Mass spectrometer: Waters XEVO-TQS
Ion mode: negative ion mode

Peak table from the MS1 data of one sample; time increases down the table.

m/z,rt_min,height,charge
151.277,3.14,3.5e6,-
147.051,3.14,3.3e6,-
146.923,3.14,2.9e6,-
124.195,3.14,2.9e6,-
123.683,3.14,2.7e6,-
180.087,3.14,2.4e6,-
61.451,3.14,1.5e6,-
136.936,3.14,1.2e6,-
282.902,3.18,6.8e6,-
140.777,3.18,5.0e6,-
124.003,3.18,3.5e6,-
451.134,3.18,3.1e6,-
171.700,3.18,2.8e6,-
200.958,3.18,2.1e6,-
253.197,3.18,2.1e6,-
115.296,3.18,2.0e6,-
125.476,3.18,1.9e6,-
284.118,3.18,1.4e6,-
265.297,3.18,1.1e6,-
398.579,3.18,9.9e5,-
216.771,3.23,1.1e7,-
172.852,3.23,3.8e6,-
282.646,3.23,3.1e6,-
478.659,3.23,2.9e6,-
172.020,3.23,2.3e6,-
89.238,3.23,2.2e6,-
150.509,3.23,2.2e6,-
284.310,3.23,2.1e6,-
253.133,3.23,2.1e6,-
200.509,3.23,1.8e6,-
252.877,3.23,1.7e6,-
88.662,3.23,1.7e6,-
399.219,3.23,1.7e6,-
171.892,3.23,1.6e6,-
232.711,3.23,1.5e6,-
171.380,3.23,1.3e6,-
479.171,3.23,1.1e6,-
216.707,3.27,1.1e7,-
217.155,3.27,1.1e7,-
217.219,3.27,9.3e6,-
61.835,3.27,6.9e6,-
217.347,3.27,4.5e6,-
216.386,3.27,3.9e6,-
146.731,3.27,3.5e6,-
150.701,3.27,3.3e6,-
89.110,3.27,3.1e6,-
136.040,3.27,2.9e6,-
89.046,3.27,2.9e6,-
88.982,3.27,2.6e6,-
498.631,3.27,2.4e6,-
171.956,3.27,2.3e6,-
88.790,3.27,2.2e6,-
174.517,3.27,2.1e6,-
171.828,3.27,2.0e6,-
252.749,3.27,2.0e6,-
180.279,3.27,1.9e6,-
151.405,3.27,1.7e6,-
137.000,3.27,1.7e6,-
172.148,3.27,1.5e6,-
253.454,3.27,1.5e6,-
146.411,3.27,1.5e6,-
173.172,3.27,1.2e6,-
187.193,3.27,1.0e6,-
217.283,3.31,6.4e6,-
61.963,3.31,6.0e6,-
62.027,3.31,5.8e6,-
150.829,3.31,5.6e6,-
141.097,3.31,4.9e6,-
88.918,3.31,3.1e6,-
180.215,3.31,2.2e6,-
172.276,3.31,2.1e6,-
232.967,3.31,2.1e6,-
233.096,3.31,2.1e6,-
201.086,3.31,2.0e6,-
132.966,3.31,1.9e6,-
499.015,3.31,1.7e6,-
135.079,3.31,1.7e6,-
172.084,3.31,1.6e6,-
136.872,3.31,1.5e6,-
88.854,3.31,1.4e6,-
137.064,3.31,1.3e6,-
217.027,3.36,1.2e7,-
216.514,3.36,7.0e6,-
216.450,3.36,5.3e6,-
141.033,3.36,5.2e6,-
140.969,3.36,4.3e6,-
125.732,3.36,2.7e6,-
398.899,3.36,1.9e6,-
283.926,3.36,1.7e6,-
233.224,3.36,1.5e6,-
134.951,3.36,1.5e6,-
217.091,3.40,1.2e7,-
216.642,3.40,8.8e6,-
141.225,3.40,5.3e6,-
141.161,3.40,5.3e6,-
123.875,3.40,4.3e6,-
146.987,3.40,3.6e6,-
140.585,3.40,3.0e6,-
201.022,3.40,2.3e6,-
498.503,3.40,2.0e6,-
398.963,3.40,1.9e6,-
132.774,3.40,1.6e6,-
62.091,3.44,6.9e6,-
61.899,3.44,6.2e6,-
62.155,3.44,5.1e6,-
62.219,3.44,5.0e6,-
125.540,3.44,2.9e6,-
284.182,3.44,1.8e6,-
134.823,3.44,1.8e6,-
233.031,3.44,1.3e6,-
218.051,3.49,5.8e6,-
217.667,3.49,5.1e6,-
128.037,3.49,4.9e6,-
217.795,3.49,4.1e6,-
217.987,3.49,3.9e6,-
217.923,3.49,3.0e6,-
252.813,3.49,2.5e6,-
283.798,3.49,1.9e6,-
479.491,3.49,1.9e6,-
214.594,3.49,1.0e6,-
120.482,3.53,8.6e6,-
127.973,3.53,6.4e6,-
199.165,3.53,6.1e6,-
199.357,3.53,5.1e6,-
199.101,3.53,5.1e6,-
128.101,3.53,4.1e6,-
121.890,3.53,3.0e6,-
212.929,3.53,1.8e6,-
576.276,3.53,1.6e6,-
119.009,3.53,1.3e6,-
119.265,3.53,1.3e6,-
158.896,3.53,1.2e6,-
121.378,3.58,1.1e7,-
165.874,3.58,8.4e6,-
165.938,3.58,8.0e6,-
165.810,3.58,7.8e6,-
166.130,3.58,7.7e6,-
166.066,3.58,7.2e6,-
166.002,3.58,7.1e6,-
165.490,3.58,6.2e6,-
166.194,3.58,6.2e6,-
166.258,3.58,6.0e6,-
165.554,3.58,5.9e6,-
478.403,3.58,5.8e6,-
165.682,3.58,5.6e6,-
165.746,3.58,5.3e6,-
165.618,3.58,5.1e6,-
477.955,3.58,5.1e6,-
115.104,3.58,4.4e6,-
477.891,3.58,4.2e6,-
121.954,3.58,3.7e6,-
122.146,3.58,2.8e6,-
478.979,3.58,2.8e6,-
166.386,3.58,2.7e6,-
264.657,3.58,1.8e6,-
451.646,3.58,1.8e6,-
324.961,3.58,1.0e6,-
255.054,3.62,9.1e6,-
478.275,3.62,7.1e6,-
478.339,3.62,7.1e6,-
478.147,3.62,6.2e6,-
254.734,3.62,5.9e6,-
449.917,3.62,5.8e6,-
450.109,3.62,5.7e6,-
478.467,3.62,5.5e6,-
478.211,3.62,5.4e6,-
478.019,3.62,5.4e6,-
449.725,3.62,4.7e6,-
477.827,3.62,4.3e6,-
477.699,3.62,3.3e6,-
450.750,3.62,2.9e6,-
451.390,3.62,2.7e6,-
479.619,3.62,2.3e6,-
118.945,3.62,2.1e6,-
479.363,3.62,2.1e6,-
479.043,3.62,2.0e6,-
479.299,3.62,1.9e6,-
119.073,3.62,1.8e6,-
576.084,3.62,1.8e6,-
94.808,3.62,1.7e6,-
283.862,3.62,1.7e6,-
264.849,3.62,1.5e6,-
76.881,3.62,1.5e6,-
452.286,3.62,1.4e6,-
254.926,3.66,6.8e6,-
283.094,3.66,6.7e6,-
450.045,3.66,6.6e6,-
449.853,3.66,6.1e6,-
283.414,3.66,5.8e6,-
114.848,3.66,5.7e6,-
478.531,3.66,4.9e6,-
114.976,3.66,4.8e6,-
450.622,3.66,3.9e6,-
451.198,3.66,3.8e6,-
116.961,3.66,3.7e6,-
450.686,3.66,3.2e6,-
264.977,3.66,2.1e6,-
94.936,3.66,2.0e6,-
94.744,3.66,1.8e6,-
226.886,3.66,1.7e6,-
94.680,3.66,1.7e6,-
94.616,3.66,1.7e6,-
95.000,3.66,1.5e6,-
576.532,3.66,1.1e6,-
95.256,3.66,1.0e6,-
115.040,3.71,6.7e6,-
478.083,3.71,6.7e6,-
254.862,3.71,6.6e6,-
449.789,3.71,6.5e6,-
450.173,3.71,6.4e6,-
254.798,3.71,6.1e6,-
283.030,3.71,6.0e6,-
450.558,3.71,5.1e6,-
283.542,3.71,3.5e6,-
478.787,3.71,2.8e6,-
95.128,3.71,2.4e6,-
479.171,3.71,2.0e6,-
632.220,3.71,1.9e6,-
253.518,3.71,1.6e6,-
325.217,3.71,1.5e6,-
268.882,3.71,1.4e6,-
135.143,3.71,1.1e6,-
425.144,3.71,9.8e5,-
214.978,3.71,8.5e5,-
254.990,3.75,8.0e6,-
116.897,3.75,3.1e6,-
116.576,3.75,2.9e6,-
478.915,3.75,2.2e6,-
256.398,3.75,1.8e6,-
136.808,3.75,1.3e6,-
399.027,3.75,1.0e6,-
136.104,3.75,8.6e5,-
265.233,3.75,8.3e5,-
255.118,3.80,6.8e6,-
449.981,3.80,6.1e6,-
283.478,3.80,3.8e6,-
116.833,3.80,3.3e6,-
116.704,3.80,3.2e6,-
116.640,3.80,3.1e6,-
150.573,3.80,2.6e6,-
478.851,3.80,2.2e6,-
117.217,3.80,2.2e6,-
498.759,3.80,2.1e6,-
499.079,3.80,1.7e6,-
632.540,3.80,1.3e6,-
311.262,3.80,1.1e6,-
241.098,3.80,1.1e6,-
117.025,3.84,4.0e6,-
241.226,3.84,1.6e6,-
633.308,3.84,1.5e6,-
325.089,3.84,1.2e6,-
256.334,3.84,1.2e6,-
269.202,3.84,1.2e6,-
227.078,3.84,1.1e6,-
632.028,3.84,9.5e5,-
61.899,3.88,7.1e6,-
115.168,3.88,4.7e6,-
62.283,3.88,3.5e6,-
284.054,3.88,2.7e6,-
146.923,3.88,2.4e6,-
118.753,3.88,2.2e6,-
479.427,3.88,2.1e6,-
118.881,3.88,1.9e6,-
118.817,3.88,1.8e6,-
94.488,3.88,1.7e6,-
119.201,3.88,1.6e6,-
118.689,3.88,1.4e6,-
155.118,3.88,1.2e6,-
284.374,3.88,1.2e6,-
118.625,3.88,1.1e6,-
178.486,3.93,4.3e6,-
116.769,3.93,3.8e6,-
478.723,3.93,2.5e6,-
125.540,3.93,2.0e6,-
339.237,3.93,1.3e6,-
93.272,3.93,9.5e5,-
283.798,3.93,8.1e5,-
62.027,3.97,6.9e6,-
62.155,3.97,6.6e6,-
61.771,3.97,5.8e6,-
114.592,3.97,4.1e6,-
61.451,3.97,2.7e6,-
114.400,3.97,2.2e6,-
172.788,3.97,2.0e6,-
125.476,3.97,2.0e6,-
61.707,4.02,6.8e6,-
62.219,4.02,5.6e6,-
61.579,4.02,5.0e6,-
179.575,4.02,2.5e6,-
253.069,4.02,2.4e6,-
283.734,4.02,1.9e6,-
181.175,4.02,1.8e6,-
181.303,4.02,1.4e6,-
180.279,4.06,1.7e6,-
256.206,4.06,1.4e6,-
576.340,4.06,1.2e6,-
146.731,4.10,4.3e6,-
123.619,4.10,3.0e6,-
498.887,4.10,1.8e6,-
137.064,4.10,1.3e6,-
146.859,4.15,3.9e6,-
147.115,4.15,3.3e6,-
146.603,4.15,3.1e6,-
147.179,4.15,2.8e6,-
399.091,4.15,2.6e6,-
146.795,4.15,2.4e6,-
126.116,4.15,2.1e6,-
146.475,4.15,1.5e6,-
60.171,4.15,9.4e5,-
146.667,4.19,3.1e6,-
146.987,4.19,2.2e6,-
217.923,4.19,1.9e6,-
253.133,4.19,1.3e6,-
201.086,4.24,2.2e6,-
214.658,4.24,1.7e6,-
200.637,4.24,1.6e6,-
499.015,4.24,1.5e6,-
140.393,4.24,1.4e6,-
180.215,4.24,1.3e6,-
88.982,4.24,1.1e6,-
450.686,4.28,1.3e7,-
451.006,4.28,1.2e7,-
450.942,4.28,1.1e7,-
451.198,4.28,7.8e6,-
451.134,4.28,6.8e6,-
158.832,4.28,6.5e6,-
140.585,4.28,6.3e6,-
451.262,4.28,5.1e6,-
158.768,4.28,4.5e6,-
451.326,4.28,3.9e6,-
451.646,4.28,2.6e6,-
451.518,4.28,1.9e6,-
254.542,4.28,1.8e6,-
180.983,4.32,2.8e6,-
451.454,4.32,2.5e6,-
180.919,4.32,2.3e6,-
119.137,4.32,2.2e6,-
181.111,4.32,2.1e6,-
181.047,4.32,1.8e6,-
216.322,4.32,1.8e6,-
253.326,4.32,1.6e6,-
218.243,4.32,1.4e6,-
218.051,4.32,1.4e6,-
89.238,4.32,1.4e6,-
200.573,4.32,1.4e6,-
180.663,4.32,1.2e6,-
216.514,4.37,1.0e7,-
140.777,4.37,7.9e6,-
125.924,4.37,3.7e6,-
179.959,4.37,2.4e6,-
124.195,4.37,2.1e6,-
180.855,4.37,1.8e6,-
214.786,4.37,1.8e6,-
89.046,4.37,1.7e6,-
141.417,4.37,1.4e6,-
298.650,4.37,1.2e6,-
179.703,4.37,1.1e6,-
299.226,4.37,1.1e6,-
253.454,4.37,1.1e6,-
125.412,4.37,1.1e6,-
141.289,4.41,5.0e6,-
125.796,4.41,2.8e6,-
200.829,4.41,2.6e6,-
298.906,4.41,1.9e6,-
498.375,4.41,1.8e6,-
180.727,4.41,1.5e6,-
298.586,4.41,1.1e6,-
203.582,4.41,1.0e6,-
299.162,4.41,9.9e5,-
114.528,4.45,4.8e6,-
123.491,4.45,3.1e6,-
123.683,4.45,3.0e6,-
114.464,4.45,2.8e6,-
125.540,4.45,2.3e6,-
232.839,4.45,2.0e6,-
137.000,4.45,1.9e6,-
200.894,4.45,1.8e6,-
201.278,4.45,1.7e6,-
175.093,4.45,1.4e6,-
118.817,4.45,1.4e6,-
252.813,4.45,1.4e6,-
498.695,4.45,1.4e6,-
255.886,4.45,1.3e6,-
134.759,4.45,1.1e6,-
147.308,4.45,8.0e5,-
201.342,4.45,8.0e5,-
216.642,4.50,1.1e7,-
217.283,4.50,1.0e7,-
217.475,4.50,2.6e6,-
123.555,4.50,2.3e6,-
218.115,4.50,1.9e6,-
172.852,4.50,1.7e6,-
298.970,4.50,1.6e6,-
125.476,4.50,1.5e6,-
399.155,4.50,1.4e6,-
217.795,4.50,1.3e6,-
398.707,4.50,1.3e6,-
174.901,4.50,1.2e6,-
217.347,4.54,5.4e6,-
216.386,4.54,4.9e6,-
